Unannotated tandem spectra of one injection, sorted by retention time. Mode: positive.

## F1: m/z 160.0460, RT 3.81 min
peak 130.0642 I=100
peak 77.0392 I=85
peak 103.0554 I=70
peak 117.0586 I=66
peak 105.0363 I=36
peak 89.0394 I=34
peak 115.0514 I=33
peak 133.0300 I=27
peak 128.0494 I=27
peak 129.0589 I=25
peak 102.0448 I=21
peak 116.0494 I=20
peak 104.0545 I=19
peak 102.0344 I=16
peak 133.0725 I=16
peak 128.0611 I=15
peak 145.0620 I=14
peak 130.0733 I=14
peak 105.0704 I=13
peak 144.0802 I=11
peak 131.0563 I=11
peak 90.0462 I=11
peak 115.0611 I=10
peak 90.0420 I=10
peak 106.0682 I=9
peak 145.0929 I=9
peak 118.0618 I=8
peak 102.0501 I=8

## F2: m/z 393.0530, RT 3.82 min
peak 277.0661 I=100
peak 191.0777 I=50
peak 149.0198 I=47
peak 128.0691 I=41
peak 376.2770 I=39
peak 277.0793 I=35
peak 250.0498 I=32
peak 289.0868 I=32
peak 271.1090 I=31
peak 267.0786 I=28
peak 375.0749 I=27
peak 178.0542 I=26
peak 246.1604 I=26
peak 248.1295 I=25
peak 287.1189 I=25
peak 293.1243 I=25
peak 252.1293 I=24
peak 253.1230 I=22
peak 376.1939 I=22
peak 139.0874 I=22
peak 86.0974 I=21
peak 191.0890 I=21
peak 265.1609 I=21
peak 202.1334 I=21
peak 210.1191 I=21
peak 259.0622 I=20
peak 201.0843 I=20
peak 278.1743 I=20

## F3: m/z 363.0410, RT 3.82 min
peak 149.0236 I=100
peak 215.0532 I=85
peak 247.0565 I=74
peak 156.1375 I=30
peak 345.1841 I=29
peak 98.0604 I=21
peak 116.0719 I=21
peak 346.1441 I=20
peak 331.0920 I=20
peak 184.1193 I=19
peak 228.0726 I=19
peak 195.1309 I=18
peak 134.0609 I=18
peak 305.1506 I=18
peak 134.9923 I=17
peak 172.1361 I=17
peak 246.1595 I=17
peak 310.1894 I=17
peak 205.1281 I=17
peak 249.1704 I=17
peak 219.1830 I=16
peak 260.1121 I=16
peak 294.0901 I=16
peak 226.1576 I=16
peak 247.0709 I=16
peak 282.0774 I=16
peak 282.1655 I=16
peak 176.1260 I=15

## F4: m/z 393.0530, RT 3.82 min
peak 191.0822 I=100
peak 376.1699 I=56
peak 277.0711 I=55
peak 86.0975 I=36
peak 249.0986 I=30
peak 312.1439 I=27
peak 149.0250 I=26
peak 312.0973 I=24
peak 375.1980 I=23
peak 376.1905 I=22
peak 317.1313 I=22
peak 114.0925 I=21
peak 228.1683 I=21
peak 310.1361 I=21
peak 376.2316 I=20
peak 112.1081 I=19
peak 100.1125 I=18
peak 219.0801 I=18
peak 265.1492 I=18
peak 81.0329 I=17
peak 112.0429 I=17
peak 183.1117 I=17
peak 194.0471 I=17
peak 312.1331 I=17
peak 206.0926 I=17
peak 348.1136 I=17
peak 187.0888 I=17
peak 248.0927 I=16

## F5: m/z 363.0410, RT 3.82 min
peak 215.0525 I=100
peak 149.0303 I=28
peak 149.0221 I=26
peak 247.0638 I=23
peak 156.0881 I=19
peak 159.0934 I=16
peak 346.1646 I=16
peak 116.0705 I=14
peak 263.1156 I=14
peak 265.0815 I=14
peak 345.2290 I=13
peak 198.1491 I=13
peak 253.0479 I=13
peak 282.0917 I=13
peak 282.1167 I=12
peak 98.0611 I=12
peak 225.0743 I=12
peak 282.1356 I=12
peak 152.0784 I=11
peak 96.0861 I=11
peak 177.0944 I=11
peak 317.1417 I=11
peak 160.1027 I=11
peak 189.0990 I=11
peak 191.0928 I=11
peak 236.0670 I=11
peak 255.0983 I=11
peak 157.0578 I=10

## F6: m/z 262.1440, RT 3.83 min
peak 180.1004 I=100
peak 180.1100 I=38
peak 181.0938 I=31
peak 162.0897 I=29
peak 163.1139 I=26
peak 164.0753 I=25
peak 177.0684 I=25
peak 134.0976 I=23
peak 163.0566 I=23
peak 181.0687 I=21
peak 134.0691 I=20
peak 192.1382 I=19
peak 134.1090 I=19
peak 180.0845 I=17
peak 120.0831 I=17
peak 150.0926 I=17
peak 118.0608 I=15
peak 190.0851 I=15
peak 136.0690 I=15
peak 96.0466 I=14
peak 149.0251 I=14
peak 141.0803 I=14
peak 121.0757 I=13
peak 253.0136 I=13
peak 110.0679 I=12
peak 187.1028 I=12
peak 216.1375 I=12
peak 148.1103 I=12

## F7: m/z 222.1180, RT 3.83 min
peak 137.0833 I=100
peak 136.0761 I=22
peak 108.0807 I=11
peak 138.0900 I=10
peak 109.0886 I=7
peak 147.0084 I=7
peak 108.0864 I=5

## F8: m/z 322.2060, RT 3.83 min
peak 222.1491 I=100
peak 240.1606 I=36
peak 124.1112 I=27
peak 149.0239 I=25
peak 194.1565 I=20
peak 229.0870 I=18
peak 96.0800 I=17
peak 211.0760 I=15
peak 223.1536 I=12
peak 124.1197 I=10
peak 125.1211 I=8
peak 156.1038 I=8
peak 110.1032 I=7
peak 230.0904 I=5
peak 136.1146 I=5
peak 165.0882 I=4
peak 241.1645 I=4
peak 137.0934 I=3
peak 167.0833 I=3
peak 110.0952 I=3

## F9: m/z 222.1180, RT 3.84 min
peak 137.0833 I=100
peak 136.0761 I=27
peak 108.0816 I=14
peak 138.0887 I=9
peak 147.0081 I=7
peak 109.0861 I=4
peak 109.0925 I=3

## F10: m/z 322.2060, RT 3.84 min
peak 222.1505 I=100
peak 240.1620 I=44
peak 149.0240 I=35
peak 124.1113 I=34
peak 96.0803 I=27
peak 110.0974 I=22
peak 211.0824 I=20
peak 229.0858 I=15
peak 223.1543 I=14
peak 156.1036 I=14
peak 194.1582 I=11
peak 125.1269 I=8
peak 194.1484 I=8
peak 125.1188 I=6
peak 165.0888 I=6
peak 241.1695 I=6
peak 211.0728 I=5
peak 165.0948 I=5
peak 322.2039 I=5
peak 180.1518 I=5
peak 180.1409 I=4
peak 112.1145 I=4
peak 81.0696 I=4
peak 167.0837 I=4
peak 167.0925 I=4
peak 137.1036 I=4
peak 305.2203 I=4
peak 230.0932 I=4

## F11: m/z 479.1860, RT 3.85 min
peak 305.1598 I=100
peak 375.1629 I=81
peak 190.1344 I=28
peak 296.2254 I=26
peak 215.0632 I=22
peak 376.1756 I=18
peak 287.0531 I=18
peak 298.0536 I=17
peak 462.2968 I=17
peak 339.1090 I=16
peak 112.1114 I=16
peak 175.0876 I=16
peak 283.1181 I=16
peak 461.2079 I=15
peak 129.1065 I=15
peak 287.1435 I=14
peak 97.0633 I=14
peak 167.0786 I=14
peak 361.1894 I=14
peak 114.0909 I=13
peak 346.0816 I=13
peak 462.2692 I=13
peak 307.1684 I=13
peak 184.0839 I=12
peak 419.1989 I=12
peak 461.2476 I=12
peak 126.1250 I=12
peak 415.2312 I=12

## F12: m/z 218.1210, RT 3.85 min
peak 174.0913 I=100
peak 188.1135 I=33
peak 188.1005 I=22
peak 175.0922 I=10
peak 172.1130 I=9
peak 145.0753 I=6
peak 160.0814 I=6
peak 202.1262 I=5
peak 172.1235 I=5
peak 158.0878 I=4
peak 201.0466 I=4
peak 189.1178 I=4
peak 91.0558 I=4
peak 116.0597 I=4
peak 176.1109 I=4
peak 174.1337 I=3
peak 92.0487 I=3

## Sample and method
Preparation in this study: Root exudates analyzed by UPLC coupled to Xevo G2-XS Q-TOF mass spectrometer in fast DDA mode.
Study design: Root exudates of about 19 cover crop species were profiled by untapped LC-MS/MS in data-dependent acquisition mode. Each species has about three replicates, alongside pooled QC and blank samples. The design supports comparing exudate profiles between species.
Run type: pooled QC
Title: CoverCrop RootExudates LCMS/MS DDA
Tags: cover crops
MassIVE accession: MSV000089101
